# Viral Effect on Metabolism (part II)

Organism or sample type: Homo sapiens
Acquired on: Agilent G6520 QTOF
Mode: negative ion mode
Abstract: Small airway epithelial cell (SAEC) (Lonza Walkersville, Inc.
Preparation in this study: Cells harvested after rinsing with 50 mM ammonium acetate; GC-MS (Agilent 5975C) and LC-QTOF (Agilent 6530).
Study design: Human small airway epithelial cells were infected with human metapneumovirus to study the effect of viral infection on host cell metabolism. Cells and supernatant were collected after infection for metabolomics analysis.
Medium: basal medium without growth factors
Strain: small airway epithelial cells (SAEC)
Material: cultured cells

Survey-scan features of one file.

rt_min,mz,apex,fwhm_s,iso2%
14.66,403.971,3.2e3,22,-
14.66,717.059,1.6e3,16,-
14.66,635.358,1.5e3,27,-
14.66,337.232,1.4e3,12,-
14.66,388.984,1.3e3,15,-
14.68,711.052,3.8e3,15,35
14.68,155.082,2.9e3,18,-
14.68,199.074,1.5e3,15,-
14.68,289.071,1.4e3,14,-
14.68,216.098,1.2e3,17,-
14.68,331.058,1.2e3,14,-
14.69,197.055,2.9e3,15,-
14.69,141.064,2.4e3,13,-
14.69,167.044,2.0e3,16,-
14.69,127.051,1.9e3,16,-
14.69,185.058,1.6e3,13,-
14.71,679.104,2.9e3,15,19
14.71,242.077,2.6e3,14,-
14.71,179.045,2.3e3,16,-
14.71,198.088,2.2e3,15,-
14.71,143.106,2.1e3,23,-
14.71,262.084,2.0e3,14,-
14.71,383.986,1.4e3,18,-
14.71,410.049,1.3e3,18,-
14.73,613.158,3.5e3,11,16
14.73,145.062,3.2e3,17,-
14.73,1002.162,2.8e3,12,32
14.73,141.066,2.3e3,15,-
14.73,1040.059,2.3e3,7,-
14.73,982.171,2.2e3,12,-
14.73,181.061,1.9e3,17,-
14.73,310.071,1.8e3,19,-
14.73,996.151,1.7e3,12,43
14.73,1024.143,1.5e3,12,37
14.73,152.536,1.1e3,12,-
14.74,146.046,2.6e3,14,-
14.74,238.082,2.3e3,18,-
14.74,184.109,2.2e3,13,-
14.74,964.206,2.1e3,11,-
14.74,1018.138,2.0e3,10,54
14.74,733.033,1.9e3,16,-
14.74,986.189,1.5e3,12,26
14.76,153.067,2.3e3,14,-
14.79,368.012,2.5e3,21,-
14.79,209.066,1.4e3,8,-
14.81,409.977,1.3e3,21,-
14.83,372.022,2.1e3,24,-
14.83,365.248,1.6e3,6,-
14.83,337.234,1.5e3,40,-
14.84,253.217,1.4e3,77,-
14.84,1177.238,1.3e3,15,-
14.88,488.961,1.3e3,21,-
14.88,513.284,1.2e3,9,-
14.89,262.077,1.3e3,7,-
14.91,132.997,1.8e3,73,-
14.91,471.263,1.2e3,14,-
14.91,377.191,1.1e3,12,-
14.93,515.288,1.7e3,24,-
14.93,418.251,1.3e3,57,-
14.93,503.278,1.3e3,36,-
14.93,156.948,1.3e3,29,-
14.93,637.343,1.2e3,68,-
14.96,380.975,1.5e3,36,-
14.96,517.282,1.3e3,62,-
14.96,497.270,1.2e3,7,-
14.98,487.281,3.5e3,42,-
14.98,652.158,1.2e3,6,-
14.98,529.280,1.1e3,20,-
14.99,206.073,2.3e3,10,-
14.99,797.393,1.3e3,10,-
14.99,501.266,1.1e3,18,-
15.01,368.059,1.3e3,10,-
15.01,490.292,1.3e3,18,-
15.01,488.973,1.3e3,6,-
15.01,407.053,1.3e3,8,-
15.01,423.028,1.2e3,6,-
15.01,281.248,1.2e3,26,-
15.03,202.062,2.6e3,8,-
15.03,438.966,2.2e3,13,-
15.03,330.984,2.0e3,18,-
15.03,253.071,1.6e3,10,-
15.03,365.239,1.5e3,10,-
15.03,230.993,1.3e3,13,-
15.03,404.231,1.2e3,49,-
15.04,488.281,1.6e3,45,-
15.06,280.984,1.6e3,76,-
15.06,515.295,1.5e3,8,-
15.06,365.231,1.4e3,17,-
15.06,350.104,1.1e3,13,-
15.08,274.054,1.9e3,17,-
15.08,304.169,1.5e3,31,-
15.08,375.179,1.3e3,46,-
15.08,364.121,1.2e3,16,-
15.09,391.248,1.5e3,60,-
15.11,472.254,1.2e3,44,-
15.13,470.251,1.5e3,10,-
15.13,450.311,1.4e3,60,-
15.13,592.328,1.2e3,56,-
15.13,513.283,1.2e3,21,-
15.13,359.197,1.1e3,17,-
15.13,444.240,1.1e3,9,-
15.13,502.246,1.1e3,11,-
15.14,459.310,3.6e3,49,-
15.14,388.970,2.1e3,23,-
15.14,230.989,1.4e3,11,-
15.14,351.095,1.3e3,21,-
15.14,318.261,1.3e3,46,-
15.16,364.237,1.6e3,71,-
15.18,260.107,3.6e3,9,-
15.18,193.054,3.1e3,211,-
15.18,360.066,1.5e3,9,-
15.18,334.144,1.4e3,35,-
15.18,491.270,1.1e3,8,-
15.19,205.053,1.7e3,28,-
15.19,244.905,1.3e3,57,-
15.23,473.283,2.6e3,125,-
15.23,515.292,1.8e3,10,-
15.23,255.025,1.4e3,48,-
15.26,285.098,3.9e3,429,-
15.26,463.283,2.2e3,51,-
15.26,271.018,1.5e3,21,-
15.26,365.112,1.2e3,36,-
15.26,665.328,1.1e3,20,-
15.28,196.995,1.9e3,44,-
15.28,194.940,1.9e3,65,-
15.28,245.112,1.3e3,13,-
15.28,156.952,1.2e3,13,-
15.29,351.012,3.2e3,12,-
15.29,258.921,1.9e3,92,-
15.29,432.265,1.7e3,83,-
15.29,231.097,1.6e3,8,-
15.29,591.332,1.4e3,14,-
15.29,245.108,1.4e3,16,-
15.29,490.298,1.3e3,13,-
15.29,635.361,1.1e3,22,-
15.31,291.100,2.1e3,45,-
15.31,515.285,1.6e3,9,-
15.31,351.089,1.3e3,12,-
15.31,261.126,1.3e3,22,-
15.31,297.199,1.1e3,9,-
15.33,325.019,1.8e3,43,-
15.33,203.065,1.5e3,18,-
15.33,262.077,1.3e3,10,-
15.33,471.265,1.2e3,21,-
15.34,232.924,3.0e3,48,-
15.34,313.051,2.1e3,10,-
15.34,205.058,1.5e3,12,-
15.34,345.087,1.5e3,14,-
15.34,236.862,1.2e3,62,-
15.36,188.939,3.1e3,60,-
15.36,366.987,1.6e3,13,-
15.38,170.046,1.3e3,10,-
15.38,276.221,1.2e3,44,-
15.39,128.035,2.6e3,10,-
15.39,157.123,2.4e3,151,-
15.39,489.282,2.3e3,14,-
15.39,210.038,1.5e3,7,-
15.39,272.153,1.4e3,19,-
15.39,339.030,1.2e3,8,-
15.41,344.025,3.2e3,15,-
15.41,263.038,2.1e3,25,-
15.41,366.008,1.2e3,7,-
15.41,460.308,1.1e3,8,-
15.43,144.067,2.4e3,10,-
15.43,621.354,1.1e3,44,-
15.44,253.070,1.5e3,10,-
15.44,180.992,1.4e3,80,-
15.44,381.100,1.2e3,8,-
15.46,174.957,1.7e3,50,-
15.46,211.059,1.6e3,12,-
15.46,130.051,1.3e3,8,-
15.46,325.174,1.2e3,11,-
15.46,230.991,1.2e3,7,-
15.48,489.276,1.9e3,15,-
15.48,272.148,1.2e3,8,-
15.49,130.993,3.0e3,18,-
15.49,515.291,1.3e3,11,-
15.49,274.053,1.2e3,11,-
15.49,134.972,1.1e3,40,-
15.51,145.051,1.6e3,9,-
15.51,210.915,1.5e3,39,-
15.51,445.285,1.2e3,29,-
15.53,173.082,1.6e3,17,-
15.53,365.234,1.5e3,23,-
15.54,187.098,3.0e3,12,-
15.58,300.049,2.3e3,18,-
15.58,423.275,1.1e3,13,-
15.58,583.339,1.1e3,13,-
15.59,354.052,1.6e3,13,-
15.61,249.019,3.4e3,36,-
15.61,170.971,2.0e3,8,-
15.61,176.981,1.6e3,47,-
15.61,138.998,1.5e3,6,-
15.61,136.985,1.4e3,10,-
15.63,154.993,4.0e3,10,-
15.63,152.045,3.4e3,10,-
15.63,255.022,1.1e3,8,-
15.63,281.248,1.1e3,70,-
15.64,247.057,2.8e3,10,-
15.64,347.008,1.1e3,8,-
15.66,190.018,2.2e3,10,-
15.66,116.007,1.9e3,11,-
15.66,227.977,1.1e3,7,-
15.68,212.000,1.6e3,11,-
15.68,536.067,1.2e3,12,-
15.68,205.053,1.2e3,72,-
15.69,68.051,1.7e3,10,-
15.69,241.215,1.1e3,11,-
15.73,276.221,1.3e3,19,-
15.73,450.308,1.2e3,13,-
15.73,253.068,1.2e3,21,-
15.74,666.010,2.7e3,10,-
15.74,174.957,1.7e3,10,-
15.74,180.994,1.1e3,9,-
15.76,247.052,3.2e3,23,-
15.76,302.533,2.9e3,10,-
15.76,171.138,1.8e3,241,-
15.76,563.067,1.3e3,9,-
15.76,180.991,1.2e3,39,-
15.76,329.038,1.2e3,6,-
15.78,489.280,1.9e3,11,-
15.78,263.035,1.8e3,22,-
15.78,650.035,1.8e3,10,-
15.78,475.302,1.6e3,13,-
15.78,210.916,1.1e3,10,-
15.78,325.018,1.1e3,8,-
15.79,319.044,2.7e3,12,-
15.79,192.987,1.5e3,10,-
15.79,378.097,1.4e3,16,-
15.79,881.024,1.3e3,205,-
15.79,330.983,1.2e3,26,-
15.79,74.025,1.2e3,8,-
15.81,172.004,1.4e3,14,-
15.81,241.218,1.2e3,70,-
15.83,364.235,1.3e3,12,-
15.84,193.984,1.6e3,7,-
15.84,267.047,1.5e3,10,-
15.84,308.076,1.1e3,24,-
15.86,264.040,3.9e3,11,-
15.86,531.093,1.9e3,9,-
15.86,784.148,1.6e3,12,-
15.86,193.982,1.6e3,13,-
15.86,287.030,1.3e3,14,-
15.88,171.065,3.7e3,10,-
15.88,138.979,3.6e3,20,-
15.88,535.036,3.4e3,11,-
15.88,609.014,1.1e3,7,-
15.89,145.015,3.7e3,20,-
15.89,405.029,3.3e3,9,-
15.89,366.992,2.0e3,11,-
15.89,273.019,1.6e3,15,-
15.89,180.909,1.5e3,8,-
15.89,178.976,1.2e3,6,-
15.89,252.924,1.2e3,7,-
15.89,200.954,1.2e3,9,-
15.89,347.049,1.1e3,7,-
15.89,127.076,1.1e3,12,-
15.91,174.950,3.5e3,7,-
15.91,345.007,3.1e3,10,-
15.91,333.040,2.4e3,9,-
15.91,158.926,2.1e3,7,-
15.91,188.963,2.1e3,9,-
15.91,234.916,2.0e3,10,-
15.91,363.007,1.9e3,9,-
15.91,216.947,1.9e3,8,-
15.91,218.947,1.8e3,10,-
15.91,399.013,1.7e3,11,-
15.91,525.070,1.3e3,9,-
15.93,156.942,2.1e3,8,-
15.93,305.045,2.0e3,11,-
15.93,110.986,2.0e3,9,-
15.93,291.031,1.7e3,11,-
15.93,363.011,1.3e3,10,-
15.93,609.008,1.3e3,14,-
15.93,382.965,1.2e3,12,-
15.93,160.962,1.1e3,24,-
15.93,266.943,1.1e3,5,-
15.94,134.919,2.1e3,11,-
15.94,624.986,1.6e3,13,-
15.94,272.089,1.1e3,15,-
15.96,258.923,1.5e3,34,-
15.96,198.910,1.4e3,16,-
15.96,280.984,1.3e3,26,-
15.96,101.024,1.2e3,15,-
15.99,118.943,3.0e3,9,-
15.99,270.936,1.1e3,10,-
15.99,198.955,1.1e3,11,-
16.01,447.060,1.7e3,12,-
16.01,360.000,1.5e3,10,-
16.01,198.951,1.1e3,18,-
16.03,174.059,1.6e3,89,-
16.03,463.034,1.3e3,8,-
16.04,344.027,3.0e3,12,-
16.04,130.995,1.2e3,23,-
16.04,414.254,1.1e3,24,-
16.06,220.886,2.8e3,12,-
16.06,196.994,1.1e3,11,-
16.08,285.046,2.3e3,12,-
16.08,489.283,1.4e3,18,-
16.08,271.009,1.2e3,16,-
16.08,255.023,1.1e3,14,-
16.09,188.939,2.5e3,36,-
16.09,186.998,1.6e3,7,-
16.09,209.069,1.5e3,10,-
16.09,188.975,1.1e3,6,-
16.09,304.170,1.1e3,49,-
16.11,583.346,1.3e3,47,-
16.11,325.027,1.3e3,10,-
16.16,360.983,2.3e3,13,-
16.18,345.010,3.6e3,11,-
16.19,405.997,3.7e3,13,17
16.19,450.030,1.5e3,10,-
16.21,670.090,3.2e3,8,-
16.21,692.069,1.6e3,10,-
16.21,501.990,1.5e3,11,-
16.23,731.075,3.2e3,9,-
16.23,390.018,3.2e3,12,-
16.23,211.000,2.9e3,10,-
16.23,424.031,2.8e3,11,-
16.23,753.060,1.7e3,10,-
16.23,421.966,1.4e3,11,-
16.23,338.066,1.4e3,10,-
16.23,501.996,1.3e3,13,-
16.23,737.082,1.2e3,9,-
16.24,428.054,1.6e3,12,-
16.26,427.992,1.9e3,14,-
16.26,572.017,1.3e3,11,-
16.28,550.034,2.9e3,9,-
16.31,78.044,3.3e3,16,-
16.31,188.004,1.6e3,12,-
16.33,143.012,3.8e3,15,-
16.33,77.120,1.1e3,19,-
16.34,242.967,2.7e3,14,-
16.34,258.929,1.6e3,12,-
16.34,122.133,1.4e3,17,-
16.36,226.993,1.8e3,14,-
16.36,308.941,1.4e3,13,-
16.38,192.903,1.1e3,38,-
16.44,209.069,1.5e3,63,-
16.44,318.261,1.5e3,75,-
16.46,608.384,1.1e3,35,-
16.48,249.016,2.9e3,52,-
16.48,247.060,2.3e3,20,-
16.48,337.231,1.1e3,11,-
16.49,263.038,1.6e3,43,-
16.51,489.269,2.0e3,30,-
16.51,626.045,1.8e3,8,-
16.51,610.055,1.3e3,12,-
16.51,419.272,1.1e3,17,-
16.53,255.025,1.1e3,21,-
16.54,134.971,1.1e3,50,-
16.56,247.057,2.4e3,18,-
16.56,463.283,1.4e3,13,-
16.56,609.351,1.3e3,26,-
16.61,477.329,1.2e3,10,-
16.64,241.217,1.1e3,53,-
16.64,583.349,1.1e3,15,-
16.68,295.001,2.2e3,19,-
16.68,134.926,2.0e3,20,-
16.68,272.870,1.5e3,22,-
16.68,158.944,1.3e3,26,-
16.68,256.891,1.3e3,23,-
16.69,232.914,2.7e3,9,-
16.71,531.272,2.4e3,25,-
16.71,96.970,2.1e3,14,-
16.71,305.051,1.7e3,9,-
16.71,352.858,1.5e3,15,-
16.71,327.026,1.2e3,26,-
16.73,176.937,2.9e3,14,-
16.73,198.920,2.6e3,11,-
16.73,505.258,1.9e3,17,26
16.73,236.894,1.8e3,8,-
16.73,336.890,1.6e3,14,-
16.73,254.914,1.3e3,10,-
16.73,310.975,1.1e3,23,-
16.73,347.207,1.1e3,15,-
16.74,291.031,3.6e3,17,-
16.74,252.922,1.4e3,17,-
16.74,549.282,1.2e3,24,-
16.76,194.943,2.7e3,21,-
16.76,214.937,1.4e3,11,-
16.79,181.012,2.1e3,9,-
16.79,156.944,1.4e3,15,-
16.81,196.927,2.0e3,19,-
16.83,671.082,1.6e3,12,28
16.83,307.077,1.4e3,63,-
16.83,272.089,1.3e3,15,-
16.86,339.038,1.4e3,8,-
16.86,475.298,1.2e3,41,-
16.88,649.100,3.7e3,12,-
16.88,655.107,1.3e3,14,-
16.88,505.262,1.2e3,9,-
16.91,237.091,1.5e3,24,-
16.93,463.292,1.6e3,24,-
16.94,489.275,1.8e3,22,-
16.96,983.997,2.0e3,100,-
16.96,258.921,1.9e3,30,-
16.96,414.253,1.1e3,76,-
16.98,473.285,2.4e3,6,-
16.98,263.037,1.2e3,7,-
